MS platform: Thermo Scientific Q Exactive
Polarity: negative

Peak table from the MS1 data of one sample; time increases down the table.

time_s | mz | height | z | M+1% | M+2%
63 | 114.936 | 2.1e5 | - | - | -
70 | 95.980 | 2.1e5 | - | - | -
75 | 114.936 | 2.7e5 | - | - | -
91 | 179.038 | 5.9e5 | - | - | -
103 | 179.038 | 5.3e5 | - | - | -
103 | 194.906 | 5.0e5 | - | - | -
104 | 235.954 | 2.4e5 | - | - | -
107 | 179.038 | 5.3e5 | - | - | -
112 | 273.128 | 4.5e5 | 2 | 30 | -
112 | 98.949 | 1.5e6 | - | - | -
112 | 100.946 | 4.5e5 | - | - | -
113 | 298.943 | 2.8e5 | - | - | -
113 | 498.931 | 2.4e5 | 1 | 11 | -
113 | 649.126 | 2.0e5 | 1 | 34 | -
115 | 217.977 | 2.1e5 | - | - | -
116 | 239.998 | 3.7e5 | - | - | -
117 | 243.032 | 4.0e5 | 1 | 10 | -
117 | 293.180 | 3.6e5 | 1 | 18 | -
117 | 305.049 | 2.3e5 | 1 | 20 | -
118 | 266.152 | 5.4e5 | 1 | 8 | -
118 | 421.227 | 2.4e5 | - | - | -
118 | 298.157 | 2.5e5 | - | - | -
119 | 212.003 | 2.5e5 | - | - | -
120 | 172.991 | 1.3e6 | - | - | -
120 | 483.170 | 5.2e5 | - | - | -
120 | 504.946 | 3.5e5 | 1 | 19 | 66
120 | 297.153 | 1.6e6 | - | - | -
120 | 315.137 | 1.3e6 | - | - | -
120 | 249.150 | 6.9e5 | 1 | 16 | 10
120 | 283.111 | 6.1e5 | 1 | 15 | -
121 | 240.914 | 1.3e6 | 1 | 6 | 68
121 | 250.145 | 4.2e5 | 1 | 17 | -
121 | 253.966 | 6.1e5 | 2 | 18 | -
121 | 385.131 | 4.2e5 | 1 | 20 | -
121 | 235.098 | 3.2e5 | - | - | -
121 | 316.117 | 3.0e5 | 2 | 27 | -
121 | 308.120 | 2.6e5 | 2 | 32 | -
122 | 226.916 | 1.6e6 | - | - | -
122 | 314.976 | 1.1e6 | - | - | -
122 | 865.503 | 4.1e5 | 1 | 56 | 22
122 | 263.166 | 2.7e5 | 1 | 21 | -
122 | 261.150 | 2.6e5 | 1 | 18 | -
122 | 182.010 | 2.1e5 | - | - | -
122 | 228.913 | 2.7e5 | - | - | -
123 | 321.175 | 1.2e6 | 1 | 14 | -
124 | 230.013 | 8.5e5 | 1 | 9 | -
124 | 193.087 | 4.8e5 | 1 | 13 | -
124 | 195.030 | 4.7e5 | 1 | 12 | -
124 | 277.185 | 3.8e5 | 1 | 15 | -
125 | 223.134 | 9.6e5 | - | - | -
125 | 221.046 | 4.0e5 | 1 | 14 | -
125 | 269.213 | 3.3e5 | 1 | 18 | -
125 | 315.073 | 2.7e5 | - | - | -
125 | 216.034 | 3.4e5 | - | - | -
125 | 299.078 | 1.3e6 | 1 | 13 | -
125 | 221.119 | 2.4e5 | - | - | -
126 | 292.623 | 1.5e6 | - | - | -
126 | 283.083 | 1.4e6 | 1 | 14 | -
126 | 293.631 | 1.1e6 | 2 | 29 | -
126 | 291.615 | 6.6e5 | 2 | 26 | -
126 | 268.998 | 3.8e5 | - | - | -
126 | 239.014 | 3.1e5 | - | - | -
126 | 299.095 | 3.0e5 | - | - | -
126 | 398.336 | 2.3e5 | - | - | -
126 | 286.623 | 1.7e6 | 2 | 35 | -
126 | 285.615 | 8.3e5 | 2 | 32 | -
127 | 432.222 | 1.1e6 | 1 | 27 | -
127 | 217.018 | 2.7e5 | - | - | -
127 | 293.124 | 5.3e5 | - | - | -
127 | 551.269 | 3.3e5 | - | - | -
127 | 207.066 | 3.8e5 | - | - | -
127 | 235.061 | 2.1e5 | - | - | -
128 | 169.014 | 4.6e5 | - | - | -
128 | 193.051 | 1.3e6 | 1 | 10 | -
128 | 553.284 | 3.5e5 | 1 | 30 | -
128 | 280.613 | 2.6e5 | - | - | -
128 | 313.275 | 2.3e5 | - | - | -
129 | 278.607 | 1.1e6 | 2 | 27 | -
129 | 280.622 | 7.4e5 | 2 | 38 | -
129 | 411.349 | 4.4e5 | 1 | 24 | -
129 | 179.035 | 1.2e6 | 1 | 12 | -
129 | 239.129 | 8.3e5 | - | - | -
129 | 497.168 | 5.7e5 | 1 | 29 | -
129 | 249.078 | 3.9e5 | 2 | 28 | -
129 | 356.289 | 4.5e5 | - | - | -
130 | 257.213 | 5.4e5 | - | - | -
130 | 121.066 | 2.8e5 | - | - | -
130 | 474.302 | 2.6e5 | - | - | -
131 | 172.025 | 3.3e5 | - | - | -
131 | 450.302 | 4.3e5 | - | - | -
132 | 369.301 | 1.3e6 | 1 | 25 | -
132 | 431.336 | 5.9e5 | - | - | -
132 | 285.244 | 2.8e5 | - | - | -
132 | 451.306 | 2.4e5 | - | - | -
132 | 428.318 | 5.2e5 | - | - | -
132 | 300.620 | 3.0e5 | - | - | -
132 | 279.161 | 2.5e5 | - | - | -
132 | 93.035 | 2.2e5 | - | - | -
132 | 309.135 | 2.1e5 | - | - | -
133 | 307.119 | 2.5e5 | - | - | -
133 | 287.078 | 2.1e5 | - | - | -
133 | 181.087 | 1.0e6 | - | - | -
133 | 137.024 | 9.0e5 | - | - | -
133 | 416.317 | 8.7e5 | - | - | -
133 | 271.228 | 8.5e5 | 1 | 19 | -
133 | 440.318 | 5.3e5 | - | - | -
133 | 327.013 | 4.7e5 | - | - | -
133 | 291.160 | 4.2e5 | - | - | -
133 | 367.249 | 3.1e5 | - | - | -
133 | 257.140 | 2.1e5 | - | - | -
133 | 367.358 | 6.4e5 | 1 | 23 | -
133 | 473.165 | 6.3e5 | - | - | -
133 | 417.321 | 5.8e5 | - | - | -
133 | 342.237 | 3.6e5 | - | - | -
133 | 479.411 | 3.5e5 | - | - | -
133 | 437.400 | 3.5e5 | - | - | -
133 | 400.279 | 3.4e5 | - | - | -
133 | 163.487 | 2.8e5 | - | - | -
133 | 411.202 | 2.7e5 | - | - | -
133 | 429.322 | 2.6e5 | - | - | -
133 | 551.468 | 2.5e5 | - | - | -
133 | 493.426 | 2.5e5 | - | - | -
133 | 817.502 | 2.2e5 | - | - | -
133 | 481.317 | 2.2e5 | - | - | -
133 | 439.270 | 2.0e5 | - | - | -
134 | 402.301 | 1.3e6 | 1 | 32 | -
134 | 353.343 | 5.0e5 | - | - | -
134 | 296.111 | 4.7e5 | - | - | -
134 | 465.431 | 4.5e5 | 1 | 40 | -
134 | 465.395 | 3.7e5 | - | - | -
134 | 414.305 | 3.6e5 | - | - | -
134 | 743.488 | 2.5e5 | - | - | -
134 | 507.406 | 2.1e5 | - | - | -
134 | 197.082 | 2.0e5 | - | - | -
134 | 243.051 | 3.1e5 | - | - | -
134 | 397.151 | 2.7e5 | - | - | -
134 | 301.165 | 2.1e5 | - | - | -
134 | 394.333 | 9.8e5 | - | - | -
134 | 423.221 | 9.6e5 | - | - | -
134 | 426.302 | 7.2e5 | - | - | -
134 | 409.236 | 5.1e5 | - | - | -
134 | 351.327 | 4.2e5 | - | - | -
134 | 361.312 | 3.7e5 | - | - | -
134 | 357.302 | 2.5e5 | - | - | -
134 | 353.198 | 2.5e5 | - | - | -
134 | 479.338 | 2.5e5 | - | - | -
134 | 390.229 | 2.2e5 | - | - | -
134 | 368.263 | 2.1e5 | - | - | -
134 | 469.244 | 2.1e5 | - | - | -
135 | 215.165 | 1.6e6 | - | - | -
135 | 368.317 | 1.5e6 | - | - | -
135 | 339.327 | 1.3e6 | - | - | -
135 | 327.458 | 1.0e6 | 1 | 24 | -
135 | 382.332 | 9.3e5 | 1 | 37 | -
135 | 325.217 | 8.1e5 | - | - | -
135 | 451.379 | 7.3e5 | 1 | 30 | -
135 | 325.311 | 6.3e5 | - | - | -
135 | 285.062 | 6.0e5 | - | - | -
135 | 459.344 | 4.3e5 | - | - | -
135 | 339.217 | 4.3e5 | - | - | -
135 | 347.134 | 3.8e5 | - | - | -
135 | 121.031 | 3.6e5 | - | - | -
135 | 411.275 | 2.5e5 | - | - | -
135 | 457.281 | 2.4e5 | - | - | -
135 | 397.187 | 2.1e5 | - | - | -
135 | 329.161 | 2.1e5 | - | - | -
135 | 423.348 | 1.0e6 | - | - | -
135 | 277.145 | 1.0e6 | - | - | -
135 | 223.098 | 6.9e5 | - | - | -
135 | 360.201 | 3.2e5 | - | - | -
135 | 537.380 | 2.7e5 | - | - | -
135 | 415.271 | 2.6e5 | - | - | -
135 | 385.223 | 2.5e5 | - | - | -
135 | 285.135 | 2.4e5 | - | - | -
135 | 413.145 | 2.4e5 | - | - | -
135 | 78.724 | 2.2e5 | - | - | -
135 | 295.610 | 1.5e6 | - | - | -
135 | 335.296 | 9.6e5 | 1 | 21 | -
135 | 659.505 | 6.1e5 | 1 | 40 | -
135 | 365.207 | 4.2e5 | - | - | -
135 | 241.144 | 3.4e5 | - | - | -
135 | 353.270 | 3.1e5 | - | - | -
135 | 479.374 | 3.1e5 | - | - | -
135 | 457.317 | 2.8e5 | - | - | -
135 | 469.318 | 2.7e5 | - | - | -
135 | 399.166 | 2.5e5 | - | - | -
135 | 497.421 | 2.5e5 | - | - | -
135 | 401.182 | 2.4e5 | - | - | -
135 | 535.437 | 2.3e5 | - | - | -
135 | 481.426 | 2.3e5 | - | - | -
135 | 390.250 | 2.3e5 | - | - | -
135 | 395.353 | 1.3e6 | - | - | -
135 | 392.317 | 1.0e6 | 1 | 22 | -
135 | 657.487 | 9.3e5 | 1 | 42 | -
135 | 493.390 | 6.0e5 | - | - | -
135 | 325.202 | 4.8e5 | - | - | -
135 | 339.145 | 4.2e5 | - | - | -
135 | 369.320 | 3.7e5 | - | - | -
135 | 438.367 | 3.3e5 | - | - | -
135 | 342.247 | 3.0e5 | - | - | -
135 | 304.438 | 3.0e5 | - | - | -
135 | 379.322 | 2.9e5 | - | - | -
135 | 441.214 | 2.8e5 | - | - | -
136 | 359.296 | 1.1e6 | 1 | 28 | -
136 | 509.421 | 8.7e5 | - | - | -
136 | 635.505 | 7.5e5 | - | - | -
136 | 243.196 | 7.4e5 | - | - | -
136 | 511.400 | 4.2e5 | - | - | -
136 | 324.114 | 3.9e5 | - | - | -
136 | 353.233 | 3.7e5 | - | - | -
136 | 281.104 | 3.4e5 | - | - | -
136 | 356.253 | 2.8e5 | - | - | -
136 | 213.150 | 2.7e5 | - | - | -
136 | 429.177 | 2.6e5 | - | - | -
136 | 612.508 | 1.7e6 | - | - | -
136 | 169.087 | 1.6e6 | - | - | -
136 | 283.444 | 1.4e6 | - | - | -
136 | 363.210 | 1.1e6 | - | - | -
136 | 327.004 | 7.3e5 | - | - | -
136 | 615.535 | 6.0e5 | - | - | -
136 | 385.236 | 5.3e5 | - | - | -
136 | 407.317 | 5.2e5 | - | - | -
136 | 387.166 | 3.6e5 | - | - | -
136 | 413.182 | 3.4e5 | - | - | -
136 | 567.427 | 3.2e5 | - | - | -
136 | 455.265 | 3.1e5 | - | - | -
136 | 609.490 | 1.6e6 | 1 | 51 | -
136 | 322.184 | 1.0e6 | - | - | -
136 | 281.068 | 5.3e5 | - | - | -
136 | 551.431 | 4.8e5 | - | - | -
136 | 539.396 | 4.4e5 | - | - | -
136 | 150.056 | 3.5e5 | - | - | -
136 | 425.182 | 2.0e5 | - | - | -
137 | 229.181 | 1.3e6 | - | - | -
137 | 281.396 | 1.0e6 | - | - | -
137 | 614.524 | 7.1e5 | - | - | -
137 | 593.551 | 6.1e5 | - | - | -
137 | 73.250 | 5.7e5 | - | - | -
137 | 263.130 | 5.2e5 | - | - | -
137 | 455.338 | 5.0e5 | - | - | -
137 | 259.236 | 4.2e5 | - | - | -
137 | 581.551 | 4.2e5 | - | - | -
137 | 785.498 | 3.5e5 | - | - | -
137 | 427.161 | 3.4e5 | - | - | -
137 | 465.323 | 2.9e5 | - | - | -
137 | 451.343 | 1.0e6 | - | - | -
137 | 437.364 | 8.7e5 | - | - | -
137 | 367.322 | 7.3e5 | - | - | -
137 | 465.359 | 7.0e5 | - | - | -
137 | 481.390 | 6.3e5 | - | - | -
137 | 225.077 | 4.2e5 | - | - | -
137 | 523.364 | 3.9e5 | - | - | -
137 | 261.076 | 3.9e5 | - | - | -
137 | 311.223 | 3.5e5 | - | - | -
137 | 399.221 | 1.4e6 | - | - | -
137 | 303.434 | 1.3e6 | - | - | -
137 | 203.002 | 8.3e5 | - | - | -
137 | 225.113 | 7.7e5 | - | - | -
137 | 279.378 | 7.0e5 | - | - | -
137 | 250.027 | 6.7e5 | - | - | -
137 | 208.976 | 6.3e5 | - | - | -
137 | 495.405 | 4.6e5 | - | - | -
137 | 421.333 | 4.6e5 | - | - | -
137 | 421.226 | 4.4e5 | - | - | -
137 | 167.071 | 4.3e5 | - | - | -
137 | 366.271 | 2.5e5 | - | - | -
138 | 613.520 | 1.6e6 | - | - | -
138 | 273.062 | 7.7e5 | - | - | -
138 | 315.233 | 6.8e5 | - | - | -
138 | 288.609 | 4.9e5 | - | - | -
138 | 523.400 | 4.9e5 | - | - | -
138 | 415.161 | 4.7e5 | - | - | -
138 | 389.159 | 4.5e5 | - | - | -
138 | 375.311 | 4.1e5 | - | - | -
138 | 268.091 | 3.9e5 | - | - | -
138 | 286.604 | 1.5e6 | 2 | 35 | -
138 | 589.519 | 1.4e6 | 1 | 37 | -
138 | 584.477 | 1.1e6 | - | - | -
138 | 303.028 | 1.1e6 | - | - | -
138 | 257.067 | 9.5e5 | - | - | -
138 | 288.611 | 9.3e5 | - | - | -
138 | 509.385 | 8.8e5 | - | - | -
138 | 327.426 | 8.8e5 | - | - | -
138 | 95.952 | 8.5e5 | - | - | -
138 | 553.520 | 7.5e5 | - | - | -
138 | 497.348 | 6.1e5 | - | - | -
138 | 156.996 | 1.6e6 | - | - | -
138 | 591.536 | 9.0e5 | - | - | -
138 | 194.906 | 7.7e5 | - | - | -
138 | 293.248 | 6.7e5 | - | - | -
138 | 320.169 | 6.6e5 | - | - | -
138 | 283.630 | 6.1e5 | - | - | -
138 | 96.960 | 5.8e5 | - | - | -
138 | 235.171 | 5.5e5 | - | - | -
138 | 455.192 | 5.2e5 | - | - | -
138 | 455.375 | 5.0e5 | - | - | -
138 | 187.061 | 5.0e5 | - | - | -
138 | 801.492 | 4.7e5 | - | - | -
138 | 495.369 | 3.5e5 | - | - | -
139 | 562.492 | 1.2e6 | - | - | -
139 | 396.320 | 5.5e5 | - | - | -
139 | 483.297 | 5.0e5 | - | - | -
139 | 233.013 | 4.8e5 | - | - | -
139 | 294.620 | 4.6e5 | - | - | -
139 | 211.028 | 2.1e5 | - | - | -
139 | 541.511 | 1.1e6 | - | - | -
139 | 319.242 | 1.0e6 | - | - | -
139 | 480.279 | 6.1e5 | - | - | -
139 | 515.305 | 5.8e5 | - | - | -
139 | 279.614 | 5.7e5 | - | - | -
139 | 254.623 | 1.4e6 | - | - | -
139 | 253.108 | 1.1e6 | - | - | -
139 | 126.905 | 8.5e5 | - | - | -
139 | 368.288 | 8.2e5 | - | - | -
139 | 375.221 | 8.1e5 | - | - | -
139 | 453.286 | 7.5e5 | - | - | -
139 | 258.242 | 6.5e5 | - | - | -
139 | 437.328 | 5.3e5 | - | - | -
139 | 355.103 | 4.8e5 | - | - | -
139 | 327.109 | 1.6e6 | - | - | -
139 | 377.236 | 9.1e5 | - | - | -
139 | 446.328 | 7.6e5 | - | - | -
139 | 439.379 | 6.6e5 | - | - | -
139 | 453.359 | 5.8e5 | - | - | -
139 | 401.146 | 5.7e5 | - | - | -
139 | 282.899 | 5.6e5 | - | - | -
139 | 920.565 | 4.6e5 | - | - | -
139 | 383.354 | 4.5e5 | - | - | -
140 | 403.197 | 1.5e6 | - | - | -
140 | 655.422 | 1.3e6 | 1 | 43 | -
140 | 439.343 | 1.2e6 | - | - | -
140 | 231.051 | 8.0e5 | - | - | -
140 | 101.061 | 7.7e5 | - | - | -
140 | 355.322 | 7.4e5 | - | - | -
140 | 525.416 | 6.8e5 | - | - | -
140 | 379.286 | 6.3e5 | - | - | -
140 | 325.094 | 6.1e5 | - | - | -
140 | 287.078 | 6.0e5 | - | - | -
140 | 457.281 | 5.4e5 | - | - | -
140 | 373.150 | 5.3e5 | - | - | -
140 | 280.138 | 5.1e5 | - | - | -
140 | 401.254 | 4.7e5 | - | - | -
140 | 87.045 | 4.2e5 | - | - | -
140 | 309.170 | 1.4e6 | - | - | -
140 | 357.119 | 8.8e5 | - | - | -
140 | 348.203 | 7.2e5 | - | - | -
140 | 249.150 | 6.2e5 | - | - | -
140 | 304.066 | 5.0e5 | - | - | -
140 | 199.025 | 4.2e5 | - | - | -
140 | 569.279 | 2.4e5 | - | - | -
140 | 271.082 | 1.5e6 | - | - | -
140 | 282.154 | 1.0e6 | - | - | -
140 | 467.338 | 9.5e5 | - | - | -
140 | 313.093 | 8.5e5 | - | - | -
140 | 275.046 | 7.4e5 | - | - | -
140 | 339.109 | 6.7e5 | - | - | -
140 | 384.312 | 6.2e5 | - | - | -
140 | 345.119 | 5.8e5 | - | - | -
140 | 243.051 | 5.6e5 | - | - | -
140 | 441.213 | 5.3e5 | - | - | -
140 | 525.489 | 5.1e5 | - | - | -
140 | 187.098 | 4.9e5 | - | - | -
140 | 525.380 | 4.5e5 | - | - | -
140 | 201.040 | 4.3e5 | - | - | -
140 | 182.046 | 3.5e5 | - | - | -
141 | 409.296 | 1.7e6 | 1 | 29 | -
141 | 325.275 | 1.6e6 | - | - | -
141 | 395.244 | 1.3e6 | - | - | -
141 | 411.312 | 1.2e6 | - | - | -
141 | 201.150 | 1.1e6 | - | - | -
141 | 286.210 | 1.0e6 | - | - | -
141 | 340.257 | 9.9e5 | - | - | -
141 | 891.531 | 9.0e5 | 1 | 45 | -
141 | 337.275 | 6.3e5 | - | - | -
141 | 223.098 | 5.9e5 | - | - | -
141 | 437.291 | 5.5e5 | - | - | -
141 | 314.206 | 5.5e5 | - | - | -
141 | 309.097 | 3.9e5 | - | - | -
141 | 440.346 | 3.9e5 | - | - | -
141 | 429.177 | 3.7e5 | - | - | -
141 | 919.562 | 8.9e5 | - | - | -
141 | 423.311 | 8.6e5 | - | - | -
141 | 469.353 | 8.3e5 | - | - | -
141 | 329.270 | 8.3e5 | - | - | -
141 | 163.040 | 7.8e5 | - | - | -
141 | 495.333 | 5.8e5 | - | - | -
141 | 207.139 | 5.0e5 | - | - | -
141 | 249.186 | 4.2e5 | - | - | -
141 | 388.156 | 1.6e6 | - | - | -
141 | 425.291 | 1.6e6 | - | - | -
141 | 227.056 | 1.4e6 | - | - | -
141 | 397.332 | 1.4e6 | 1 | 28 | -
141 | 427.343 | 1.3e6 | - | - | -
141 | 317.160 | 1.2e6 | - | - | -
141 | 413.328 | 1.1e6 | - | - | -
141 | 279.054 | 8.4e5 | - | - | -
141 | 395.281 | 8.3e5 | - | - | -
141 | 481.353 | 8.0e5 | - | - | -
141 | 453.395 | 7.8e5 | - | - | -
141 | 255.631 | 7.6e5 | - | - | -
